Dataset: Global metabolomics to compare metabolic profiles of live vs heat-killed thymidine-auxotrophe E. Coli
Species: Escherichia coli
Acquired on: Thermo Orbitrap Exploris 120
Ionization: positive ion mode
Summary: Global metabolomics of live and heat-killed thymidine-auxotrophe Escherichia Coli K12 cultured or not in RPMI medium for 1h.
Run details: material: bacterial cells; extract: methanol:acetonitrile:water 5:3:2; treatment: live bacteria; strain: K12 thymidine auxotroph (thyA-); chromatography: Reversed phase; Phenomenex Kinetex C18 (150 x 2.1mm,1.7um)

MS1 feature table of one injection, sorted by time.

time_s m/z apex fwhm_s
105 196.017 4.6e4 4
105 974.690 4.4e5 1
105 974.891 4.3e5 1
105 974.590 3.3e5 1
105 432.280 3.3e5 1
105 886.446 3.0e5 1
105 886.355 1.8e5 1
105 318.887 6.1e4 3
105 886.629 1.1e5 1
106 130.159 7.2e5 3
106 111.519 1.5e5 5
106 750.272 2.5e5 2
106 183.988 1.9e5 6
107 77.999 7.6e5 11
107 189.149 5.0e5 2
107 171.138 9.1e5 2
107 176.143 4.0e5 3
107 211.130 3.9e5 2
107 459.256 1.9e5 2
107 90.005 1.4e5 13
107 902.535 4.9e5 1
107 116.524 1.3e5 7
107 94.045 3.9e5 9
107 183.988 3.1e5 2
107 239.175 2.4e5 2
108 902.393 2.8e5 1
108 363.238 2.5e5 3
108 842.301 2.0e5 4
108 155.991 1.8e5 10
108 99.011 3.2e5 9
108 621.393 2.6e5 2
108 902.675 2.2e5 3
108 125.986 1.8e5 5
108 100.011 1.6e5 74
108 102.034 1.2e6 9
108 100.076 2.4e5 9
108 902.462 2.1e5 3
108 202.159 1.5e5 3
108 119.086 1.4e5 6
108 99.013 5.6e5 12
108 112.520 2.2e5 5
108 902.751 1.6e5 2
109 181.996 1.8e5 3
109 68.994 6.2e5 6
109 83.060 1.9e5 8
109 185.154 1.6e5 3
109 112.528 1.5e5 5
109 199.988 1.4e5 6
109 257.168 1.3e5 2
109 159.969 9.8e5 5
109 139.963 1.9e5 10
110 74.096 3.3e5 6
110 126.972 1.9e5 9
110 114.964 1.9e5 6
110 396.903 1.6e5 8
110 154.967 1.2e5 6
110 386.874 1.1e5 6
110 90.507 5.2e5 8
110 180.990 4.1e5 9
110 111.969 4.0e5 8
110 156.991 3.9e5 5
110 155.994 3.3e5 8
110 200.996 3.0e5 10
110 223.180 2.4e5 5
110 122.547 1.5e5 5
110 170.096 1.1e5 10
110 419.264 7.1e4 3
110 131.974 1.1e6 8
110 287.889 5.4e5 9
110 69.045 2.9e5 8
110 273.167 1.9e5 2
110 120.037 1.0e5 2
110 125.964 9.8e4 6
110 143.959 8.3e4 7
110 241.180 7.9e4 3
110 174.953 3.6e5 11
110 112.520 2.4e5 2
110 107.020 2.0e5 2
110 251.185 1.8e5 2
110 102.536 1.2e5 2
110 284.058 8.6e4 2
110 170.961 7.8e4 4
111 118.528 1.0e6 9
111 115.075 5.6e5 1
111 167.999 1.8e5 9
111 235.094 1.2e5 3
111 137.133 9.9e4 2
111 159.969 9.9e5 5
111 90.009 9.9e5 14
111 130.533 9.4e5 4
111 110.519 5.1e5 9
111 98.014 1.6e5 3
111 217.180 1.6e5 4
111 441.246 1.2e5 3
111 131.035 1.1e5 3
111 142.962 9.9e4 5
111 155.975 8.6e4 6
111 271.917 7.9e4 2
111 105.520 7.3e4 2
111 289.889 7.0e4 8
111 133.975 6.0e4 5
111 139.041 5.9e4 2
111 119.536 5.5e5 15
111 195.993 4.6e5 8
111 152.995 4.3e5 8
111 169.977 1.9e5 8
111 320.883 8.8e4 4
111 129.536 7.8e4 4
111 239.166 6.4e4 3
111 88.076 6.2e4 5
111 100.112 5.9e4 9
111 329.159 5.9e4 4
111 311.147 4.6e4 3
111 88.509 9.6e5 10
111 114.074 6.3e5 8
111 90.507 5.9e5 1
111 328.915 3.6e5 8
111 183.988 3.4e5 8
111 91.505 2.8e5 14
111 401.253 1.2e5 3
111 128.951 9.0e4 6
112 172.956 1.0e6 11
112 118.528 8.6e5 1
112 90.007 3.1e5 14
112 318.887 2.7e5 7
112 196.017 1.6e5 8
112 291.196 1.3e5 2
112 188.201 1.2e5 1
112 88.112 9.7e4 8
112 326.920 7.1e4 4
112 423.295 6.7e4 1
112 405.285 6.4e4 2
112 142.117 5.3e4 3
112 209.201 5.2e4 3
112 182.990 5.1e4 2
112 185.989 4.9e4 6
112 116.144 4.1e4 8
112 202.078 1.2e6 24
112 403.233 4.5e5 42
112 197.037 1.6e5 9
112 239.162 1.5e5 3
112 131.035 1.0e5 1
112 101.509 1.0e5 3
112 98.016 8.4e4 2
112 207.186 8.2e4 5
112 91.006 8.1e4 3
112 155.987 6.8e4 5
112 166.991 6.7e4 7
112 249.957 6.7e4 2
112 310.855 5.7e4 6
112 252.973 5.0e4 9
112 181.122 5.0e4 7
112 167.107 4.8e4 7
112 398.903 4.6e4 4
112 92.504 4.1e4 2
112 156.991 4.7e5 6
112 113.017 4.2e5 12
112 199.169 4.1e5 2
112 246.243 3.8e5 2
112 178.991 2.3e5 14
112 345.227 2.3e5 4
112 109.524 2.1e5 8
112 305.899 1.6e5 6
112 295.249 1.2e5 5
112 302.758 1.1e5 7
112 308.858 9.1e4 9
112 200.000 8.3e4 5
112 399.146 8.2e4 1
112 187.133 6.7e4 2
112 181.159 4.6e4 4
112 354.769 4.5e4 5
112 194.118 4.1e4 7
112 299.052 3.6e4 1
113 110.521 9.2e5 9
113 112.520 2.6e5 10
113 117.960 1.7e5 8
113 116.524 1.3e5 9
113 132.035 1.0e5 8
113 128.107 7.4e4 3
113 297.055 6.3e4 1
113 69.994 5.9e4 2
113 95.044 4.4e4 3
113 161.970 3.4e4 5
113 269.248 3.4e4 2
113 90.507 6.5e5 2
113 138.995 1.5e5 7
113 213.983 1.1e5 9
113 140.996 9.2e4 8
113 108.023 7.5e4 7
113 345.848 6.7e4 7
113 261.465 5.4e4 5
113 149.940 4.9e4 5
113 188.979 4.8e4 8
113 142.123 4.4e4 4
113 123.081 3.7e4 2
113 130.533 1.1e6 2
113 88.509 7.6e5 4
113 68.994 4.9e5 3
113 127.112 3.7e5 2
113 145.122 1.9e5 2
113 205.017 1.8e5 8
113 309.227 1.1e5 2
113 163.991 8.9e4 7
113 331.209 7.5e4 1
113 150.056 6.8e4 2
113 182.980 6.0e4 2
113 154.986 5.8e4 1
113 185.983 5.7e4 8
113 196.994 5.5e4 6
113 113.519 5.0e4 6
113 373.887 4.1e4 3
113 109.101 8.4e5 2
113 118.528 7.8e5 1
113 185.115 7.8e5 2
113 163.133 4.9e5 2
113 186.981 2.9e5 12
113 158.986 1.9e5 10
113 154.993 1.0e5 2
113 100.014 9.0e4 5
113 131.035 8.4e4 1
113 331.248 7.8e4 3
113 107.071 6.7e4 1
113 222.606 6.6e4 3
113 98.016 6.2e4 3
113 243.196 4.9e4 3
113 105.016 4.8e4 2
113 167.986 3.4e4 3
114 184.986 7.4e5 12
114 139.988 3.9e5 10
114 141.983 1.7e5 8
114 184.485 1.6e5 9
114 165.991 8.2e4 8
114 309.206 6.7e4 4
114 212.165 5.3e4 2
114 184.001 5.3e4 9
114 181.988 5.0e4 11
114 127.075 4.9e4 4
114 80.037 4.7e4 5
114 382.837 4.3e4 5
114 141.091 4.3e4 4
114 231.195 3.4e4 2
114 130.534 9.5e5 2
114 111.522 6.7e5 13
114 207.159 1.2e5 2
114 193.504 7.5e4 8
114 183.138 7.1e4 6
114 229.141 6.5e4 4
114 280.097 5.4e4 4
114 131.022 4.5e4 6
114 160.984 4.1e4 4
114 153.091 4.0e4 6
114 283.188 3.9e4 4
114 123.041 3.4e4 2
114 349.258 1.7e5 3
114 303.058 1.6e5 10
114 131.035 1.2e5 5
114 411.304 8.0e4 5
114 172.991 6.4e4 8
114 251.162 6.1e4 3
114 154.994 5.2e4 4
114 371.241 5.2e4 2
114 119.515 4.6e4 5
114 357.877 4.3e4 6
114 249.957 3.7e4 2
114 113.966 3.6e4 2
114 365.193 3.3e4 9
114 131.534 7.9e5 6
114 118.528 7.6e5 4
114 327.217 3.7e5 2
114 302.256 2.4e5 8
114 367.209 2.3e5 2
114 81.045 2.2e5 12
114 171.149 1.8e5 12
114 115.075 1.1e5 2
114 119.029 7.5e4 4
114 209.946 7.0e4 11
114 91.009 5.1e4 6
114 202.509 5.0e4 4
114 133.033 4.2e4 3
114 322.883 4.1e4 4
114 290.913 4.0e4 6
114 179.107 3.9e4 8
114 390.284 3.8e4 9
114 133.927 3.6e4 5
114 120.536 3.6e4 5
115 119.014 3.6e5 13
115 268.063 1.4e5 2
115 213.185 1.1e5 4
115 330.916 7.5e4 8
115 157.988 5.8e4 8
115 182.962 5.8e4 15
115 250.972 4.6e4 5
115 176.952 3.5e4 7
115 355.876 1.0e5 9
115 233.078 8.2e4 2
115 353.145 7.3e4 1
115 183.078 5.6e4 2
115 239.126 4.1e4 1
115 227.128 3.9e4 2
115 253.178 3.5e4 2
115 223.130 3.4e4 2
115 144.982 4.9e5 8
115 209.013 1.0e5 6
115 219.196 9.3e4 2
115 200.164 6.0e4 2
115 320.888 4.6e4 6
115 378.249 3.7e4 5
115 267.268 3.5e4 9
115 142.991 3.5e4 5
115 259.190 3.3e4 7
116 68.993 3.7e5 2
116 130.522 2.8e5 14
116 201.185 3.5e4 1
116 524.371 3.3e4 8
116 115.076 7.2e4 2
116 295.152 5.8e4 3
116 318.191 4.9e4 2
116 175.480 3.7e4 5
116 299.258 3.5e4 9
116 226.180 4.1e5 2
116 244.191 3.3e5 2
116 207.018 2.1e5 12
116 266.173 1.3e5 2
116 354.932 8.6e4 12
116 269.211 7.0e4 10
116 384.295 6.9e4 1
116 389.251 5.6e4 1
116 367.173 5.2e4 6
116 367.269 4.9e4 1
116 131.023 3.5e4 9
116 223.988 6.4e5 19
116 186.131 1.6e5 9
116 290.269 1.6e5 2
116 114.017 1.4e5 9
116 313.929 6.0e4 9
116 316.285 5.8e4 1
116 277.933 4.2e4 9
116 157.159 3.7e4 3
116 416.374 3.6e4 11
116 195.102 3.6e4 12
116 167.986 3.3e4 3
117 405.285 3.9e5 2
117 111.520 3.5e5 22
117 175.169 1.0e5 1
117 301.285 1.0e5 2
117 230.106 9.3e4 2
117 250.619 8.4e4 2
117 224.988 8.1e4 12
117 271.227 4.5e4 4
117 279.158 3.7e4 3
117 173.960 3.7e4 2
117 387.274 5.9e5 2
117 422.311 2.4e5 2
117 415.202 4.0e4 2
117 326.937 4.0e4 10
117 92.504 3.9e4 5
117 251.619 3.3e4 1
117 144.982 4.6e5 2
117 109.522 2.1e5 28
117 245.211 1.6e5 4
117 372.319 7.0e4 9
117 272.258 6.1e4 2
117 450.343 5.8e4 2
117 224.992 4.6e4 14
117 249.221 4.0e4 5
117 285.290 4.0e4 2
117 388.342 4.0e4 9
117 357.246 3.3e4 7
117 186.222 1.4e5 2
117 281.247 7.5e4 14
117 408.223 3.9e4 2
118 99.512 8.6e5 1
118 216.141 2.0e5 12
118 211.169 6.7e4 9
118 311.221 4.3e4 7
118 227.201 2.7e5 4
118 267.193 1.0e5 2
118 174.957 1.0e5 9
118 89.008 9.6e4 15
118 85.076 7.5e4 2
118 133.033 3.8e4 4
118 99.512 8.3e5 3
118 343.296 4.6e5 2
118 197.154 8.6e4 7
118 215.164 7.4e4 2
118 179.143 4.4e4 4
118 339.141 3.5e4 3
118 240.232 3.5e4 1
118 176.954 3.3e4 4
118 371.316 2.8e5 12
118 236.162 8.7e4 2
118 334.186 6.0e4 2
118 237.146 5.2e4 2
118 365.278 4.5e4 2
118 362.217 4.4e4 5
118 311.147 3.9e4 6
118 255.159 3.7e4 5
118 173.154 3.5e4 3
119 214.180 1.1e5 2
119 357.239 4.5e4 7
